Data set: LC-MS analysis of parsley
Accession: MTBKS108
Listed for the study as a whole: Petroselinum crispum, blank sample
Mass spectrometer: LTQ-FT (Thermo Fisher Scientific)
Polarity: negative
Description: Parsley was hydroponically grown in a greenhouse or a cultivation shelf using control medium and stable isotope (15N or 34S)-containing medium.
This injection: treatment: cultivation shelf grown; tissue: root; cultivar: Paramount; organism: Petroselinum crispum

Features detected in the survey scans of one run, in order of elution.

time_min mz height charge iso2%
12.88 404.0945 5.3e4 - -
12.88 1074.3289 5.2e4 2 -
12.88 1070.3416 5.2e4 - -
12.88 1241.9045 4.6e4 - -
12.88 903.2685 3.9e4 2 -
12.88 789.6592 2.1e4 - -
12.88 1105.5073 2.0e4 - -
12.88 480.4938 2.0e4 - -
12.91 535.1521 3.0e4 - -
12.91 690.9542 2.5e4 - -
12.91 552.7671 2.0e4 - -
12.91 448.2621 1.4e4 - -
12.94 387.1069 2.5e4 - -
12.94 1343.9017 2.4e4 - -
12.94 845.0861 2.4e4 - -
12.94 519.9654 2.0e4 - -
12.94 385.0988 1.8e4 - -
12.94 404.0879 1.8e4 - -
12.94 404.1179 1.7e4 - -
12.94 749.4296 1.5e4 - -
12.94 448.5417 1.5e4 - -
12.94 451.0727 1.4e4 - -
12.94 404.0838 1.3e4 - -
12.94 517.4720 1.3e4 - -
12.94 387.1049 1.3e4 - -
12.94 345.4825 1.3e4 - -
12.97 404.0910 4.4e4 1 -
12.97 677.0277 4.4e4 - -
12.97 675.7558 3.7e4 - -
12.97 563.8382 3.7e4 - -
12.97 614.1910 3.1e4 - -
12.97 483.7248 3.0e4 - -
12.97 479.8530 2.7e4 - -
12.97 552.7767 2.7e4 - -
12.97 404.0859 1.6e4 - -
12.97 449.3820 1.6e4 - -
12.97 480.8151 1.4e4 - -
12.97 404.0776 1.3e4 - -
12.97 517.5961 1.3e4 - -
12.97 404.1222 1.3e4 - -
12.97 505.1415 1.3e4 - -
12.97 404.0682 1.2e4 - -
12.97 404.1271 1.2e4 - -
13.01 519.2149 6.9e4 - -
13.01 517.7203 6.7e4 - -
13.01 843.1056 6.5e4 - -
13.01 562.9559 5.9e4 - -
13.01 612.6507 5.7e4 - -
13.01 614.7448 5.6e4 - -
13.01 1124.1286 4.6e4 - -
13.01 561.1994 4.4e4 - -
13.01 1127.6525 4.2e4 - -
13.01 1122.3750 3.9e4 - -
13.01 518.4665 3.7e4 - -
13.01 729.2021 3.4e4 - -
13.01 846.0802 2.8e4 - -
13.01 518.0932 2.6e4 - -
13.01 145.8491 2.4e4 - -
13.01 450.5076 2.2e4 - -
13.01 562.5157 2.1e4 - -
13.01 519.5899 2.0e4 - -
13.01 1107.8758 2.0e4 - -
13.01 516.2342 2.0e4 - -
13.01 841.1342 1.8e4 - -
13.01 963.5450 1.8e4 - -
13.01 1129.4233 1.8e4 - -
13.01 921.2206 1.6e4 - -
13.01 1118.8831 1.4e4 - -
13.01 405.6226 1.4e4 - -
13.01 527.0758 1.4e4 - -
13.01 750.9947 1.3e4 - -
13.01 559.8892 1.3e4 - -
13.04 614.1545 4.1e4 - -
13.04 560.3251 3.9e4 - -
13.04 481.1366 3.3e4 - -
13.04 690.9228 3.1e4 - -
13.04 552.7423 3.1e4 - -
13.04 1354.0200 2.5e4 - -
13.04 560.7618 2.2e4 - -
13.04 561.6374 2.1e4 - -
13.04 728.2182 1.9e4 - -
13.04 729.1788 1.7e4 - -
13.04 387.1202 1.7e4 - -
13.04 520.9695 1.4e4 - -
13.04 405.3182 1.3e4 - -
13.08 750.2113 5.8e4 - -
13.08 562.0762 5.8e4 - -
13.08 748.6499 4.7e4 - -
13.08 747.0948 4.6e4 - -
13.08 673.2262 3.8e4 - -
13.08 483.0751 2.7e4 - -
13.08 426.1254 2.5e4 - -
13.08 559.4536 2.4e4 - -
13.08 674.4885 2.1e4 - -
13.08 789.6279 2.0e4 - -
13.08 520.3415 2.0e4 - -
13.08 517.3482 1.9e4 - -
13.08 480.1732 1.7e4 - -
13.08 450.7899 1.6e4 - -
13.08 345.4640 1.5e4 - -
13.08 516.7286 1.4e4 - -
13.11 516.9762 5.2e4 - -
13.11 847.0765 3.3e4 - -
13.11 145.8491 2.8e4 - -
13.11 839.1717 2.8e4 - -
13.11 966.1329 2.7e4 - -
13.11 671.9685 2.6e4 - -
13.11 615.7973 2.5e4 - -
13.11 1348.9411 2.2e4 - -
13.11 402.0891 1.8e4 - -
13.11 449.9441 1.7e4 - -
13.11 564.7237 1.5e4 - -
13.11 520.0903 1.5e4 - -
13.11 368.4950 1.5e4 - -
13.11 325.1445 1.2e4 - -
13.14 727.2148 6.5e4 - -
13.14 1120.6264 5.1e4 - -
13.14 959.6887 4.5e4 - -
13.14 1368.4666 4.4e4 1 -
13.14 1014.3169 3.1e4 1 -
13.14 1125.8882 3.0e4 - -
13.14 968.3110 2.1e4 - -
13.14 960.9702 1.8e4 - -
13.18 964.8370 6.8e4 - -
13.18 672.2000 5.4e4 1 -
13.18 967.4318 5.0e4 - -
13.18 387.1084 3.2e4 - -
13.18 697.2052 2.4e4 - -
13.18 729.2615 2.2e4 - -
13.18 840.1519 1.7e4 - -
13.18 564.2805 1.5e4 - -
13.18 1071.8456 1.2e4 - -
13.18 394.8247 1.2e4 - -
13.22 1070.3425 6.7e4 2 -
13.22 962.2559 6.0e4 - -
13.22 1245.3885 4.0e4 2 -
13.22 903.7706 3.0e4 2 -
13.22 207.0512 2.8e4 - -
13.22 482.1039 2.3e4 - -
13.22 689.1900 1.9e4 - -
13.22 520.2162 1.9e4 - -
13.22 768.2420 1.6e4 - -
13.22 368.5017 1.4e4 - -
13.26 1074.3282 6.2e4 2 -
13.26 903.2691 5.9e4 1 -
13.26 1241.4022 5.6e4 2 -
13.26 545.2207 2.8e4 - -
13.26 1381.8414 2.7e4 - -
13.26 579.1781 2.7e4 - -
13.26 520.7182 2.3e4 - -
13.26 1105.4818 2.3e4 - -
13.26 751.7790 2.1e4 - -
13.26 921.2421 1.7e4 - -
13.26 481.7809 1.4e4 - -
13.26 1171.4140 1.3e4 - -
13.30 773.2206 5.1e4 1 -
13.30 614.1761 3.4e4 - -
13.30 552.7592 2.7e4 - -
13.30 491.1255 2.6e4 - -
13.30 563.1467 1.6e4 - -
13.30 417.1251 1.6e4 - -
13.30 720.2055 1.4e4 - -
13.30 533.1365 1.4e4 - -
13.30 325.1560 1.4e4 - -
13.30 887.3361 1.4e4 - -
13.33 984.2952 4.8e4 2 -
13.33 935.2745 3.7e4 - -
13.33 614.1680 3.6e4 - -
13.33 813.2359 3.6e4 - -
13.33 610.5708 3.5e4 - -
13.33 690.9383 3.3e4 - -
13.33 552.7519 2.9e4 - -
13.33 613.6960 2.8e4 - -
13.33 1155.3557 2.7e4 2 -
13.33 502.5043 2.2e4 - -
13.33 345.4769 1.8e4 - -
13.33 1232.3944 1.8e4 - -
13.33 368.5065 1.6e4 - -
13.33 325.1517 1.5e4 - -
13.33 425.1993 1.5e4 - -
13.33 1124.3244 1.2e4 - -
13.36 1250.3955 5.5e4 1 -
13.36 1007.3322 5.0e4 1 -
13.36 991.3489 4.2e4 1 -
13.36 1215.3914 2.7e4 - -
13.36 1151.3705 2.5e4 2 -
13.36 419.1407 2.4e4 - -
13.36 975.2468 2.1e4 - -
13.36 1061.8392 1.7e4 - -
13.36 181.0720 1.4e4 - -
13.36 889.2677 1.4e4 - -
13.36 633.1294 1.4e4 - -
13.36 225.0618 1.3e4 - -
13.36 1097.3293 1.3e4 - -
13.36 741.2300 1.3e4 - -
13.39 191.0554 6.2e4 1 -
13.39 649.2310 3.2e4 - -
13.39 1065.3231 2.7e4 - -
13.39 1236.8838 2.5e4 - -
13.39 533.1562 2.2e4 - -
13.39 813.7379 1.7e4 - -
13.39 771.2407 1.4e4 - -
13.39 368.5126 1.2e4 - -
13.42 209.0661 4.8e4 - -
13.42 943.2582 4.1e4 1 -
13.42 601.1304 4.1e4 - -
13.42 601.1384 3.9e4 - -
13.42 732.7100 2.2e4 - -
13.42 881.2555 1.5e4 - -
13.42 1105.3105 1.4e4 - -
13.45 254.0517 2.7e4 - -
13.45 531.1570 2.1e4 - -
13.45 951.3059 1.7e4 - -
13.45 368.4904 1.4e4 - -
13.45 399.1143 1.3e4 - -
13.45 779.1874 1.2e4 - -
13.49 665.2149 5.2e4 - -
13.49 227.0775 3.3e4 - -
13.49 1123.3209 3.1e4 - -
13.49 373.1351 2.7e4 - -
13.49 536.1469 2.5e4 - -
13.49 634.1240 2.3e4 - -
13.49 653.2144 1.9e4 - -
13.49 878.2627 1.6e4 - -
13.49 763.1921 1.4e4 - -
13.49 281.0511 1.2e4 - -
13.52 371.1195 4.6e4 - -
13.52 617.1338 3.1e4 - -
13.52 861.2739 2.9e4 - -
13.52 614.1522 2.5e4 - -
13.56 781.1885 4.2e4 1 -
13.56 789.2523 2.9e4 - -
13.56 732.2084 2.8e4 - -
13.56 432.1079 2.5e4 - -
13.56 863.2895 2.3e4 - -
13.56 329.0721 1.4e4 - -
13.56 959.2503 1.3e4 - -
13.56 1153.2964 1.2e4 - -
13.59 812.2681 3.5e4 1 -
13.59 827.2679 1.5e4 - -
13.59 488.0661 1.5e4 - -
13.59 359.1194 1.3e4 - -
13.63 403.1094 6.3e4 - -
13.63 179.0563 2.4e4 - -
13.63 1161.2673 1.8e4 - -
13.63 515.0657 1.3e4 - -
13.66 813.1922 7.1e4 1 -
13.66 286.0417 5.7e4 - -
13.66 471.0759 5.3e4 1 -
13.66 470.1516 4.3e4 1 -
13.66 179.0556 3.8e4 - -
13.66 223.0453 2.1e4 - -
13.66 830.1826 2.0e4 - -
13.66 205.0349 1.7e4 - -
13.66 488.1622 1.7e4 - -
13.66 736.1355 1.3e4 - -
13.69 269.0515 6.8e4 1 -
13.69 612.1895 5.7e4 1 -
13.69 519.1570 4.3e4 1 -
13.69 251.0410 3.7e4 - -
13.69 545.2203 2.3e4 - -
13.69 377.0858 1.9e4 - -
13.69 373.0988 1.8e4 - -
13.69 369.1152 1.5e4 - -
13.69 313.0414 1.3e4 - -
13.73 635.1446 4.3e4 - -
13.76 391.1457 4.0e4 - -
13.76 578.1401 3.7e4 - -
13.76 533.1361 2.2e4 - -
13.76 690.9439 1.7e4 - -
13.76 589.1730 1.5e4 - -
13.76 552.7568 1.4e4 - -
13.76 789.6461 1.3e4 - -
13.79 223.0461 6.2e4 - -
13.79 477.1463 5.0e4 - -
13.79 595.1728 3.8e4 - -
13.79 551.1677 3.1e4 - -
13.83 343.0880 6.7e4 - -
13.83 771.2416 5.8e4 - -
13.83 601.1298 5.5e4 - -
13.83 371.0833 3.4e4 - -
13.83 531.1566 2.7e4 - -
13.83 815.2671 2.5e4 - -
13.83 563.1832 1.4e4 - -
13.87 957.2571 6.9e4 - -
13.87 695.1884 6.8e4 - -
13.87 867.2734 6.2e4 - -
13.87 309.0463 5.6e4 - -
13.87 931.2782 5.5e4 - -
13.87 810.2446 5.5e4 - -
13.87 795.2033 4.7e4 - -
13.87 453.0998 4.0e4 - -
13.87 529.1525 3.9e4 - -
13.87 737.2356 3.9e4 - -
13.87 603.1411 3.3e4 - -
13.87 943.2786 3.0e4 - -
13.87 739.2142 2.6e4 - -
13.87 441.0883 2.2e4 - -
13.87 399.0780 1.7e4 - -
13.87 745.5456 1.6e4 - -
13.87 943.2090 1.5e4 - -
13.87 1108.1948 1.5e4 - -
13.87 345.4663 1.4e4 - -
13.87 459.1351 1.4e4 - -
13.90 777.1933 6.8e4 1 -
13.90 796.1229 6.8e4 1 -
13.90 561.1306 6.5e4 1 -
13.90 306.0765 5.4e4 - -
13.90 455.1041 3.7e4 - -
13.90 440.0979 3.6e4 - -
13.90 614.1625 3.5e4 - -
13.90 690.9313 3.3e4 - -
13.90 429.1248 3.2e4 - -
13.90 518.8404 3.2e4 - -
13.90 476.1109 2.8e4 - -
13.90 648.1923 2.6e4 - -
13.90 557.1834 2.5e4 - -
13.90 427.1088 2.4e4 - -
13.90 480.4936 2.4e4 - -
13.90 674.4887 2.2e4 - -
13.90 651.1983 2.1e4 - -
13.90 368.5011 1.8e4 - -
13.90 765.1953 1.8e4 - -
13.90 345.4708 1.8e4 - -
13.90 502.4988 1.7e4 - -
13.90 619.1350 1.7e4 - -
13.90 644.1612 1.6e4 - -
13.90 341.0724 1.6e4 - -
13.90 637.2200 1.5e4 - -
13.90 243.0619 1.5e4 - -
13.90 425.1931 1.5e4 - -
13.90 175.0243 1.3e4 - -
13.90 451.0731 1.3e4 - -
13.93 1003.3004 7.1e4 1 -
13.93 721.2041 6.1e4 - -
13.93 679.2299 5.9e4 - -
13.93 593.1933 5.2e4 1 -
13.93 575.1468 4.2e4 - -
13.93 705.2090 3.9e4 - -
13.93 649.1833 3.0e4 - -
13.93 989.3213 3.0e4 - -
13.93 1046.2300 2.6e4 - -
13.93 1151.3759 2.6e4 - -
13.93 857.2781 2.4e4 - -
13.93 987.3185 1.5e4 - -
13.97 805.2023 6.2e4 - -
13.97 481.0869 3.8e4 - -
13.97 703.2052 3.3e4 - -
13.97 581.1585 2.4e4 - -
13.97 591.1770 2.4e4 - -
13.97 683.1551 2.2e4 - -
13.97 275.0214 1.8e4 - -
14.01 319.0782 7.2e4 - -
14.01 555.0970 3.6e4 - -
14.01 1067.3536 1.6e4 1 -
14.01 639.1639 1.3e4 - -
14.04 661.1944 3.1e4 1 -
14.04 897.2129 1.7e4 - -
14.08 304.9916 3.8e4 - -
14.08 647.1077 1.6e4 1 -
14.12 203.0188 2.0e4 - -
14.19 587.1465 6.6e4 1 5
14.19 465.0999 2.2e4 1 -
14.22 717.1136 2.2e4 1 -
14.22 677.0695 2.1e4 1 -
14.22 341.1089 2.1e4 1 -
14.22 227.0774 1.8e4 - -
14.26 887.2517 4.6e4 1 13
14.26 374.9969 4.3e4 1 7
14.26 707.1888 3.2e4 1 -
14.30 337.0413 4.4e4 1 -
14.30 649.0295 2.2e4 1 -
14.30 1129.2367 2.0e4 1 -
14.30 925.2084 1.9e4 1 -
14.30 459.9583 1.7e4 1 -
14.30 395.0467 1.4e4 - -
14.34 503.1619 5.0e4 1 -
14.34 573.1673 4.6e4 1 -
14.38 445.1198 6.4e4 1 -
14.38 487.1305 1.9e4 - -
14.38 415.1456 1.6e4 - -
14.41 783.0871 5.0e4 1 -
14.41 440.9711 4.7e4 - -
14.44 583.1150 2.6e4 1 -
14.44 370.9657 1.9e4 - -
14.44 154.9988 1.6e4 - -
14.44 713.0817 1.5e4 - -
14.44 921.1768 1.5e4 - -
14.48 154.9982 4.3e4 - -
14.48 883.2203 1.5e4 1 -
14.48 614.1594 1.3e4 - -
14.51 333.0098 2.9e4 - -
14.51 651.8909 2.5e4 - -
14.51 674.8912 2.5e4 - -
14.51 652.8990 2.2e4 1 -
14.51 198.9867 2.1e4 - -
14.51 452.9031 1.7e4 - -
14.51 1017.0074 1.7e4 1 -
14.51 1121.1733 1.5e4 1 -
14.51 579.0606 1.4e4 - -
